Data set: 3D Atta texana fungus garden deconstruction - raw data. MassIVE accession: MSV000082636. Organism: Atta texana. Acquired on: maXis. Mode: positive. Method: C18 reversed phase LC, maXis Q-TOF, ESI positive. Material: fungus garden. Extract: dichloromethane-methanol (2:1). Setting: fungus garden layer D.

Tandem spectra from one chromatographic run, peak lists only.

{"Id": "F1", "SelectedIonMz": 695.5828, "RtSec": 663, "msms": [[137.1313, 6], [175.1550, 6], [181.1645, 6], [187.1072, 6], [189.1582, 10], [216.1807, 6], [249.2288, 6], [255.1970, 7], [259.1673, 7], [259.2231, 7], [312.3114, 6], [337.2063, 14], [408.3636, 6], [423.3631, 29], [424.3681, 7], [693.4727, 6], [693.5086, 9], [695.5786, 100]]}

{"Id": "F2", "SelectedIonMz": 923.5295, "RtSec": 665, "msms": [[551.2074, 19], [553.2372, 18], [554.2573, 11], [569.2170, 12], [570.2147, 6], [571.2275, 8], [595.1948, 11], [596.1928, 10], [601.2393, 10], [602.2546, 5], [627.2219, 18], [628.2286, 6], [641.2621, 9], [642.2725, 9], [645.2300, 100], [646.2390, 43], [647.2433, 8], [923.5267, 32]]}

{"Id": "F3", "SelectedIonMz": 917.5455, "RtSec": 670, "msms": [[191.1063, 5], [213.1054, 5], [217.1909, 5], [271.1394, 6], [359.3232, 5], [607.2530, 18], [608.2530, 9], [621.1288, 5], [621.2405, 38], [622.2334, 25], [624.2607, 6], [638.2349, 12], [639.2392, 100], [640.2482, 43], [641.2471, 9], [642.2601, 15], [899.5049, 8], [917.5449, 13]]}

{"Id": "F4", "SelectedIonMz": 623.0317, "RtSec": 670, "msms": [[179.1055, 13], [206.9829, 12], [213.1735, 13], [269.9312, 20], [291.9424, 18], [292.9216, 14], [300.2839, 12], [351.9757, 21], [393.9688, 27], [395.9714, 26], [415.9734, 15], [455.9877, 33], [477.9907, 30], [478.9954, 16], [540.0032, 100], [541.0116, 26], [558.0140, 35], [623.0337, 78]]}

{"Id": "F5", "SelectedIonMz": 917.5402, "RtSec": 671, "msms": [[213.1571, 4], [589.2134, 6], [590.2090, 3], [621.2340, 31], [622.2386, 13], [623.2363, 3], [638.2193, 4], [639.2414, 100], [640.2449, 39], [641.2567, 11], [642.3002, 4], [899.5231, 3], [917.5421, 12]]}

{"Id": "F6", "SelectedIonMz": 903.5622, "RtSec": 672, "msms": [[546.2209, 10], [547.2375, 9], [575.2471, 8], [589.2447, 10], [605.2573, 11], [606.2521, 10], [607.2514, 100], [608.2553, 42], [609.2569, 11], [623.2497, 11], [624.2648, 20], [625.2611, 87], [626.2626, 34], [627.2692, 11], [885.5477, 10], [886.5567, 10], [886.5955, 7], [903.5560, 58]]}

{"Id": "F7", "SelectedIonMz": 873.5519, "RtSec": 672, "msms": [[141.0951, 4], [165.0874, 3], [503.2429, 5], [533.2460, 4], [535.2357, 65], [536.2314, 24], [537.2394, 3], [563.2488, 3], [567.2726, 4], [594.2448, 33], [595.2546, 100], [596.2588, 39], [597.2711, 4], [873.5511, 47]]}

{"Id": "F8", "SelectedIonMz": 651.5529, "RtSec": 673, "msms": [[109.1040, 8], [115.9648, 12], [123.1170, 5], [152.1188, 6], [193.1203, 5], [229.1932, 5], [257.2223, 6], [649.5582, 9], [651.5493, 100]]}

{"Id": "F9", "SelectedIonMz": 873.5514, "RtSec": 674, "msms": [[503.2427, 3], [535.2327, 58], [536.2385, 27], [537.2425, 4], [567.2612, 3], [594.2457, 30], [595.2537, 100], [596.2553, 30], [597.2639, 8], [873.5542, 50]]}

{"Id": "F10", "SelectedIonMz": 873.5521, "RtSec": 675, "msms": [[535.2319, 61], [536.2343, 21], [537.2360, 4], [593.2753, 4], [594.2431, 24], [595.2539, 100], [596.2570, 32], [597.2592, 5], [871.5660, 4], [873.5497, 48]]}

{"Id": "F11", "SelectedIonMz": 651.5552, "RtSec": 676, "msms": [[95.0832, 7], [165.0871, 7], [173.1350, 7], [175.1498, 6], [203.1779, 10], [322.2419, 7], [335.1827, 7], [423.3651, 7], [631.5171, 6], [649.4090, 6], [651.5516, 100]]}

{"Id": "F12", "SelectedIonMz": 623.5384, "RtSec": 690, "msms": [[109.1015, 5], [149.0969, 3], [149.1360, 4], [173.1273, 3], [187.1455, 7], [191.1768, 4], [204.9763, 4], [213.1675, 5], [217.1598, 5], [217.1978, 5], [405.3504, 4], [413.9728, 4], [423.3653, 3], [475.9974, 4], [477.9880, 3], [540.0020, 17], [558.0143, 3], [622.0245, 100]]}

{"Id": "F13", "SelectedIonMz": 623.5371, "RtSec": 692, "msms": [[123.1184, 4], [173.1333, 5], [177.1659, 3], [191.1815, 3], [217.1581, 4], [217.1914, 4], [247.9341, 4], [267.9448, 3], [336.9428, 4], [393.9723, 4], [405.3580, 9], [415.0046, 3], [423.3608, 6], [475.9948, 10], [477.9889, 4], [540.0040, 18], [558.0100, 8], [622.0311, 100]]}

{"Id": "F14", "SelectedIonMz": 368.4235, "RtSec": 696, "msms": [[109.1005, 6], [368.4248, 100]]}

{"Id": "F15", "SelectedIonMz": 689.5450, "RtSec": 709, "msms": [[149.1338, 4], [193.0806, 4], [245.2420, 4], [258.1952, 5], [262.1508, 4], [264.1871, 5], [267.1860, 4], [422.3511, 5], [423.3265, 5], [437.3439, 12], [459.2884, 4], [461.3422, 31], [462.3282, 11], [601.3954, 5], [618.4805, 4], [631.5401, 4], [687.5374, 5], [689.5537, 100]]}

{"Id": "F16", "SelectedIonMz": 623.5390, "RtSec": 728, "msms": [[135.1173, 6], [159.1138, 3], [189.1632, 3], [215.1780, 7], [233.1942, 6], [287.2400, 5], [289.9408, 3], [415.9706, 4], [475.9937, 4], [477.9843, 5], [540.0065, 14], [541.0075, 3], [558.0215, 5], [622.0286, 100], [623.5406, 17]]}

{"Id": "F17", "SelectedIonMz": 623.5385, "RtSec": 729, "msms": [[135.1182, 4], [177.1607, 5], [189.1624, 4], [191.1790, 4], [215.1823, 4], [233.1924, 8], [287.2377, 8], [331.9645, 3], [393.9644, 3], [413.9830, 4], [475.9932, 4], [477.9895, 4], [540.0103, 10], [541.0133, 4], [558.0134, 4], [622.0316, 100], [623.5392, 26]]}

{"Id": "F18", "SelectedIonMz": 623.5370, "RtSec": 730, "msms": [[191.1782, 7], [287.2333, 8], [455.9893, 4], [475.9926, 5], [477.9890, 7], [540.0060, 13], [558.0186, 5], [622.0275, 100], [623.5384, 16]]}

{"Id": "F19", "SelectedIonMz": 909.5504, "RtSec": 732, "msms": [[537.2292, 23], [538.2413, 15], [539.2571, 14], [555.2385, 20], [556.2407, 11], [566.2515, 9], [567.2474, 13], [581.2175, 16], [587.2648, 19], [613.2408, 12], [625.2678, 10], [626.2654, 28], [627.2731, 20], [631.2529, 100], [632.2591, 34], [905.5658, 26], [906.5786, 14], [909.5495, 34]]}

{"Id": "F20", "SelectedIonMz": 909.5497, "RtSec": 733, "msms": [[537.2264, 29], [538.2360, 13], [539.2599, 13], [540.2635, 12], [555.2356, 28], [567.2547, 12], [581.2111, 14], [582.2217, 11], [587.2592, 14], [613.2375, 17], [626.2744, 19], [627.2718, 20], [628.2690, 9], [631.2521, 100], [632.2557, 45], [905.5667, 19], [906.5721, 16], [909.5549, 42]]}

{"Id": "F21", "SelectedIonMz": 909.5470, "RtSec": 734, "msms": [[537.2280, 36], [538.2311, 10], [555.2382, 26], [556.2383, 15], [567.2536, 5], [571.2318, 6], [572.2435, 5], [581.2182, 22], [582.2184, 5], [587.2617, 16], [588.2589, 6], [613.2491, 19], [614.2421, 11], [627.2729, 7], [631.2523, 100], [632.2570, 38], [633.2621, 9], [909.5510, 50]]}

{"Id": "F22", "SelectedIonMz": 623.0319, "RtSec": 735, "msms": [[204.9748, 6], [289.9423, 10], [290.9289, 8], [291.9368, 8], [331.9521, 12], [351.9576, 10], [393.9696, 31], [395.9652, 6], [413.9748, 19], [415.9727, 14], [455.9890, 27], [457.9873, 8], [475.9930, 24], [477.9894, 43], [540.0055, 99], [541.0085, 13], [558.0159, 35], [623.0317, 100]]}

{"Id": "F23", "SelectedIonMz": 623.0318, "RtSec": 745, "msms": [[287.9486, 6], [289.9395, 8], [329.9609, 5], [331.9517, 11], [351.9605, 11], [391.9757, 5], [393.9697, 25], [395.9624, 5], [413.9789, 14], [415.9737, 16], [455.9865, 22], [457.9856, 5], [475.9932, 20], [477.9895, 36], [540.0056, 100], [541.0081, 11], [558.0165, 33], [623.0312, 84]]}

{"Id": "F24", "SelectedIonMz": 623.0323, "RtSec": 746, "msms": [[287.9483, 5], [289.9442, 6], [331.9527, 7], [351.9622, 7], [353.9598, 5], [373.9630, 6], [393.9716, 21], [413.9774, 13], [415.9725, 16], [455.9878, 20], [457.9829, 6], [475.9935, 23], [477.9904, 36], [478.9884, 7], [540.0063, 96], [541.0100, 10], [558.0170, 31], [623.0321, 100]]}

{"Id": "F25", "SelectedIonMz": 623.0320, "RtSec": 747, "msms": [[287.9496, 5], [289.9440, 6], [290.9267, 4], [291.9396, 4], [331.9530, 13], [351.9595, 9], [393.9715, 23], [413.9767, 16], [415.9735, 17], [455.9882, 18], [457.9834, 6], [475.9939, 21], [477.9889, 43], [478.9887, 4], [540.0058, 100], [541.0069, 13], [558.0166, 36], [623.0323, 99]]}

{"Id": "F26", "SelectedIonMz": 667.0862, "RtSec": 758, "msms": [[540.0076, 10], [558.0132, 4], [622.0299, 100], [623.0331, 17]]}

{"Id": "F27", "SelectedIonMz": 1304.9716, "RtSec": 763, "msms": [[253.8941, 4], [445.0520, 4], [622.0408, 15], [623.0412, 7], [683.9514, 10], [685.9392, 7], [691.0073, 3], [701.9619, 100], [702.9771, 10], [703.9658, 41], [704.9710, 9], [711.9452, 10], [724.9819, 9], [725.9797, 6], [729.9570, 3], [810.5339, 5], [1017.6086, 4], [1304.9840, 31]]}

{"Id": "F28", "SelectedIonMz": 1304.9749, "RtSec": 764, "msms": [[192.9100, 5], [246.8679, 5], [305.1100, 5], [339.0387, 5], [455.8911, 5], [622.0276, 19], [683.9605, 18], [685.9634, 5], [701.9594, 100], [702.9590, 19], [703.9575, 40], [704.9636, 8], [711.9948, 7], [712.9418, 5], [808.7427, 5], [855.6325, 5], [1054.8403, 6], [1304.9681, 18]]}

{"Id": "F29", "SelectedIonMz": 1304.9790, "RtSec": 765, "msms": [[131.0863, 4], [622.0300, 20], [683.9510, 12], [685.9700, 7], [701.9599, 100], [702.9714, 7], [703.9635, 36], [704.9813, 7], [705.9711, 5], [711.9540, 10], [712.9704, 4], [726.9666, 5], [937.5396, 4], [947.2786, 5], [1064.1642, 4], [1070.9930, 5], [1147.7046, 5], [1304.9974, 23]]}

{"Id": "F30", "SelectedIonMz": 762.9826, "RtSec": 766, "msms": [[140.0691, 11], [302.0586, 8], [415.9664, 9], [477.9828, 12], [502.0051, 8], [540.0076, 16], [564.0365, 11], [602.0267, 44], [655.9451, 8], [677.9730, 52], [678.9650, 16], [693.9621, 18], [695.9731, 100], [696.9833, 18], [705.9868, 9], [721.9503, 44], [739.9637, 42], [740.9710, 9]]}

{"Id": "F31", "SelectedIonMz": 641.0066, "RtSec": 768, "msms": [[167.0524, 8], [248.8969, 8], [249.1679, 9], [355.2171, 9], [400.8372, 9], [461.7463, 9], [504.6692, 8], [506.9606, 10], [513.8468, 10], [520.2107, 9], [525.1489, 10], [527.7167, 8], [542.6360, 10], [599.9677, 8], [602.0197, 100], [603.0309, 10], [622.0208, 35], [641.0034, 12]]}

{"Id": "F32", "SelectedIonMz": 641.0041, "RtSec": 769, "msms": [[109.1052, 10], [191.0591, 9], [222.8936, 10], [290.9186, 10], [306.9550, 11], [320.8311, 9], [363.0376, 9], [367.7918, 10], [444.9407, 10], [448.0176, 10], [465.2785, 9], [496.9688, 8], [523.8056, 9], [540.0062, 9], [599.2852, 10], [602.0230, 100], [622.0252, 37], [641.0120, 11]]}

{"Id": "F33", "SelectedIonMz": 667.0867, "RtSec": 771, "msms": [[540.0085, 11], [622.0292, 100], [623.0321, 17]]}

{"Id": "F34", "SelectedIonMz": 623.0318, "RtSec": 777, "msms": [[269.9372, 4], [287.9474, 5], [289.9439, 7], [291.9395, 5], [331.9535, 12], [351.9598, 9], [353.9556, 5], [393.9715, 24], [413.9780, 15], [415.9726, 13], [455.9874, 23], [457.9828, 6], [475.9943, 23], [477.9893, 39], [540.0068, 100], [541.0096, 12], [558.0171, 35], [623.0323, 86]]}

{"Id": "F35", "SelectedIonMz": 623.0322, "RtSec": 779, "msms": [[287.9473, 5], [289.9419, 8], [290.9265, 5], [331.9540, 12], [351.9597, 9], [393.9704, 24], [395.9661, 5], [413.9763, 15], [415.9727, 13], [455.9867, 20], [457.9834, 6], [475.9926, 24], [477.9899, 37], [478.9859, 5], [540.0059, 100], [541.0088, 12], [558.0167, 31], [623.0317, 95]]}

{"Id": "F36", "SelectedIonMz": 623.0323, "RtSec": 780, "msms": [[289.9439, 8], [290.9273, 5], [331.9538, 13], [333.9496, 5], [351.9600, 9], [393.9713, 22], [395.9655, 6], [413.9785, 15], [415.9722, 15], [455.9874, 20], [457.9847, 7], [475.9941, 26], [477.9900, 39], [478.9876, 5], [540.0058, 100], [541.0076, 13], [558.0177, 35], [623.0323, 96]]}

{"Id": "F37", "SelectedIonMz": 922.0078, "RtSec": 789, "msms": [[125.0976, 7], [177.0688, 7], [261.0262, 7], [297.2595, 7], [301.0583, 7], [398.9434, 5], [467.0468, 6], [498.0219, 6], [504.8337, 5], [523.8211, 7], [544.6976, 7], [562.7292, 6], [570.6568, 7], [622.0222, 23], [677.9824, 10], [790.0160, 8], [792.4930, 6], [922.0089, 100]]}

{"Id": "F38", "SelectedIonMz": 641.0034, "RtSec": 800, "msms": [[153.0917, 19], [331.9041, 21], [359.8922, 25], [362.9000, 20], [393.0204, 25], [399.9651, 21], [500.0443, 26], [519.7897, 23], [567.9627, 26], [602.0221, 100], [622.0377, 21], [641.0067, 37]]}

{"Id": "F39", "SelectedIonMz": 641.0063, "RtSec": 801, "msms": [[233.0136, 23], [247.0996, 27], [318.0932, 28], [323.0913, 21], [329.1766, 22], [383.1913, 24], [394.9762, 23], [541.9850, 23], [602.0157, 100], [621.9511, 29], [641.0012, 21]]}

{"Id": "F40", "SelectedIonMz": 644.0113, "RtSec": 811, "msms": [[184.9639, 5], [199.0670, 6], [329.9519, 5], [361.1761, 7], [361.8464, 5], [371.8736, 5], [390.9640, 5], [418.9496, 5], [529.2314, 5], [558.0558, 7], [562.0053, 6], [602.0373, 17], [644.0081, 100]]}

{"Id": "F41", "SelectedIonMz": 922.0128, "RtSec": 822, "msms": [[233.9813, 5], [252.0659, 5], [299.0697, 5], [301.1390, 6], [550.3895, 5], [596.8469, 5], [622.0321, 12], [715.9276, 5], [727.9620, 6], [922.0078, 100]]}

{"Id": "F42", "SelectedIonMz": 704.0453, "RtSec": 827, "msms": [[221.0089, 7], [299.0213, 6], [309.1716, 8], [375.9815, 6], [406.0819, 7], [577.0746, 6], [578.9594, 5], [602.0161, 35], [622.0255, 17], [644.0062, 100], [645.0106, 23], [685.9926, 5]]}

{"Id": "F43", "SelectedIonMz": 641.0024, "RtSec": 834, "msms": [[270.9759, 12], [301.0492, 15], [314.8810, 14], [320.1836, 13], [327.2023, 11], [354.0648, 16], [360.1660, 15], [390.9452, 12], [435.9890, 12], [533.2410, 11], [565.8652, 13], [583.0057, 17], [602.0276, 100], [603.0217, 14]]}

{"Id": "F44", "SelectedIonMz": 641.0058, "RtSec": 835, "msms": [[231.9330, 14], [386.4654, 9], [393.2312, 9], [400.2446, 12], [602.0249, 100], [623.0463, 9], [641.0096, 33]]}

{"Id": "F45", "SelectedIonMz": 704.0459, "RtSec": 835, "msms": [[163.0057, 7], [225.0431, 6], [373.9706, 7], [381.9988, 6], [433.1377, 6], [535.9453, 5], [602.0206, 17], [622.0242, 11], [644.0170, 100], [645.0139, 13], [685.9811, 7]]}
